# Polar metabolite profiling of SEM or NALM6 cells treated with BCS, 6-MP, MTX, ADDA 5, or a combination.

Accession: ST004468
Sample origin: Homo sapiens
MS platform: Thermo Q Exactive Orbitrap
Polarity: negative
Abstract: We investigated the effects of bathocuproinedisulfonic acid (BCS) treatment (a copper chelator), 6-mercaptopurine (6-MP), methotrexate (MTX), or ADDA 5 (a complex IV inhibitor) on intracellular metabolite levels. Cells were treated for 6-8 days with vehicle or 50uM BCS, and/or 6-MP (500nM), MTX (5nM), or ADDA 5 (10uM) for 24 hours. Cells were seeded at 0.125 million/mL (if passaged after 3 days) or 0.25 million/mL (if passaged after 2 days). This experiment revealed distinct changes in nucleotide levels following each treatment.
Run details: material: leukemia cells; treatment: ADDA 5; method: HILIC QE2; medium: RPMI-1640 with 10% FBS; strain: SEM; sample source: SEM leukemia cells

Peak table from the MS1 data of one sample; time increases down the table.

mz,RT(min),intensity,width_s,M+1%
245.971,2.40,6.5e5,3,-
260.050,2.40,6.5e5,3,5
278.013,2.40,6.3e5,3,-
507.100,2.40,6.0e5,2,-
577.143,2.40,5.9e5,3,5
168.014,2.40,5.6e5,13,-
461.041,2.40,5.4e5,4,-
139.052,2.40,5.3e5,9,-
214.146,2.40,5.3e5,6,-
123.021,2.40,5.2e5,9,-
552.093,2.40,5.0e5,4,-
526.165,2.40,5.0e5,3,-
86.025,2.40,4.9e5,24,-
110.992,2.40,4.8e5,9,-
505.122,2.40,4.8e5,4,-
421.017,2.40,4.7e5,3,-
111.058,2.40,4.7e5,7,-
219.078,2.40,4.5e5,6,-
124.061,2.40,4.4e5,4,-
172.053,2.40,4.4e5,6,-
255.060,2.40,4.4e5,6,11
582.095,2.40,4.3e5,5,39
161.991,2.40,4.2e5,7,-
543.029,2.40,4.2e5,4,-
413.953,2.40,4.2e5,3,-
199.983,2.40,4.0e5,22,-
140.037,2.40,3.9e5,6,-
124.042,2.40,3.8e5,6,-
108.046,2.40,3.8e5,4,-
550.077,2.40,3.7e5,6,32
677.054,2.40,3.6e5,3,-
338.100,2.40,3.5e5,3,-
438.991,2.40,3.5e5,4,-
490.881,2.40,3.5e5,3,-
571.025,2.40,3.4e5,4,-
82.030,2.40,3.4e5,24,-
256.073,2.40,3.3e5,5,-
247.036,2.40,3.3e5,4,-
259.034,2.40,3.2e5,3,-
348.066,2.40,3.0e5,6,-
166.016,2.40,2.9e5,25,-
157.088,2.40,2.9e5,9,-
331.141,2.40,2.8e5,4,-
122.992,2.40,2.8e5,27,-
177.068,2.40,2.8e5,18,-
175.052,2.40,2.8e5,6,-
287.115,2.40,2.7e5,4,-
480.974,2.40,2.7e5,4,-
548.062,2.40,2.7e5,6,-
435.062,2.40,2.7e5,4,-
290.060,2.40,2.6e5,3,-
292.094,2.40,2.6e5,4,-
293.078,2.40,2.5e5,4,-
627.053,2.40,2.5e5,4,-
173.119,2.40,2.5e5,4,-
185.988,2.40,2.5e5,12,-
312.996,2.40,2.5e5,4,-
265.148,2.40,2.4e5,6,-
285.995,2.40,2.3e5,4,-
504.072,2.40,2.3e5,11,-
323.089,2.40,2.3e5,6,-
385.035,2.40,2.3e5,4,-
139.024,2.40,2.2e5,21,-
321.073,2.40,2.0e5,6,-
241.145,2.40,2.0e5,4,-
317.126,2.40,2.0e5,3,-
403.126,2.40,2.0e5,4,-
373.992,2.40,1.9e5,4,-
257.981,2.43,9.6e5,3,13
396.961,2.43,2.2e5,3,-
147.031,2.48,4.6e5,28,-
236.003,2.50,1.6e6,3,9
253.047,2.50,1.5e6,3,-
222.982,2.50,1.3e6,3,-
491.106,2.50,6.4e5,3,-
279.992,2.50,4.5e5,6,-
339.084,2.50,1.9e5,3,-
222.982,2.55,1.7e6,3,11
253.047,2.55,1.5e6,3,14
591.159,2.55,1.2e6,12,-
135.016,2.55,1.0e6,6,-
236.003,2.55,1.0e6,3,-
461.041,2.55,8.9e5,3,23
491.105,2.55,8.4e5,3,-
112.042,2.55,7.8e5,12,-
172.992,2.55,5.9e5,10,-
203.003,2.55,3.0e5,10,-
235.073,2.55,2.7e5,3,21
620.043,2.55,2.5e5,5,25
339.084,2.55,2.4e5,3,-
108.021,2.55,2.1e5,10,-
80.965,2.62,2.8e6,13,-
136.055,2.62,8.3e5,6,-
91.022,2.62,5.0e5,10,-
167.084,2.62,4.9e5,15,-
147.031,2.62,3.8e5,12,-
105.020,2.62,3.7e5,12,-
183.996,2.62,3.4e5,13,-
86.025,2.62,2.7e5,13,-
75.009,2.62,2.7e5,13,-
99.009,2.62,2.6e5,12,-
74.025,2.62,2.3e5,12,-
76.970,2.62,2.1e5,12,-
592.162,2.64,3.1e5,15,-
123.058,2.65,1.4e6,12,5
272.050,2.65,5.4e5,10,14
217.062,2.65,4.2e5,10,-
205.062,2.65,4.1e5,10,-
290.990,2.65,4.1e5,9,-
353.099,2.65,3.9e5,13,16
337.991,2.65,3.6e5,9,-
290.061,2.65,2.6e5,12,-
210.024,2.65,2.2e5,12,-
277.083,2.65,2.1e5,10,-
121.001,2.67,1.8e6,12,5
122.008,2.67,5.0e5,10,-
161.991,2.67,4.2e5,10,-
89.024,2.67,3.3e5,12,-
98.025,2.67,3.2e5,13,-
85.004,2.67,2.9e5,12,-
117.021,2.67,2.2e5,10,-
99.020,2.67,2.1e5,15,-
163.053,2.70,1.2e6,13,7
150.003,2.70,1.1e6,10,-
164.990,2.70,1.0e6,12,9
413.942,2.70,8.8e5,9,-
193.063,2.70,8.0e5,12,8
552.093,2.70,7.6e5,15,25
247.073,2.70,6.9e5,10,-
219.078,2.70,6.6e5,16,-
204.078,2.70,6.4e5,13,-
147.021,2.70,6.2e5,12,-
302.060,2.70,6.0e5,9,-
136.055,2.70,5.9e5,4,-
138.003,2.70,5.0e5,16,-
338.100,2.70,4.5e5,12,16
426.955,2.70,3.5e5,9,16
242.177,2.70,3.3e5,12,16
136.995,2.70,3.1e5,10,-
310.003,2.70,3.0e5,9,12
410.960,2.70,2.8e5,10,14
171.069,2.70,2.8e5,9,-
260.050,2.70,2.8e5,7,23
157.053,2.70,2.7e5,10,-
151.011,2.70,2.3e5,12,-
766.544,2.70,2.2e5,18,-
220.019,2.70,2.2e5,6,-
160.053,2.70,2.1e5,9,-
175.052,2.70,2.0e5,12,-
101.061,2.70,2.0e5,12,-
846.592,2.70,2.0e5,15,-
170.003,2.72,2.2e6,15,7
126.013,2.72,5.4e5,13,14
135.053,2.72,4.9e5,6,-
83.014,2.72,2.5e5,7,-
192.068,2.72,2.1e5,19,-
128.010,2.77,2.0e5,13,-
73.017,2.80,4.0e5,4,-
76.988,2.80,2.3e5,4,-
261.937,2.82,3.1e5,10,3
222.983,2.85,1.6e6,4,-
237.052,2.85,1.6e6,4,13
461.041,2.85,3.5e5,5,-
84.009,2.85,2.7e5,9,-
136.061,2.92,2.9e6,16,-
80.965,2.92,2.4e6,15,-
222.982,2.92,2.0e6,4,-
94.981,2.92,1.9e6,15,-
237.052,2.92,1.6e6,4,-
181.063,2.92,1.1e6,13,7
339.030,2.92,1.0e6,4,13
83.025,2.92,8.4e5,36,-
170.010,2.92,6.7e5,9,-
149.999,2.92,6.0e5,10,-
122.009,2.92,5.8e5,9,-
98.025,2.92,4.5e5,15,-
522.083,2.92,3.7e5,22,26
144.032,2.92,3.6e5,7,-
353.049,2.92,3.6e5,12,-
152.048,2.92,3.6e5,21,-
95.025,2.92,3.5e5,10,-
211.073,2.92,3.2e5,15,-
107.062,2.92,3.1e5,19,-
407.002,2.92,3.0e5,4,-
265.029,2.92,3.0e5,9,-
135.063,2.92,2.9e5,4,-
191.047,2.92,2.3e5,19,-
253.047,2.92,2.3e5,4,-
88.004,2.92,2.2e5,15,-
220.019,2.92,2.1e5,4,-
310.003,2.92,2.1e5,4,-
137.073,2.95,2.8e5,10,-
116.027,2.97,3.8e5,9,-
90.010,2.97,3.7e5,10,-
141.022,2.97,2.4e5,10,-
87.009,3.02,7.7e5,13,-
100.040,3.02,6.6e5,9,-
222.982,3.05,2.0e6,9,10
237.052,3.05,7.9e5,10,-
446.972,3.05,6.6e5,10,24
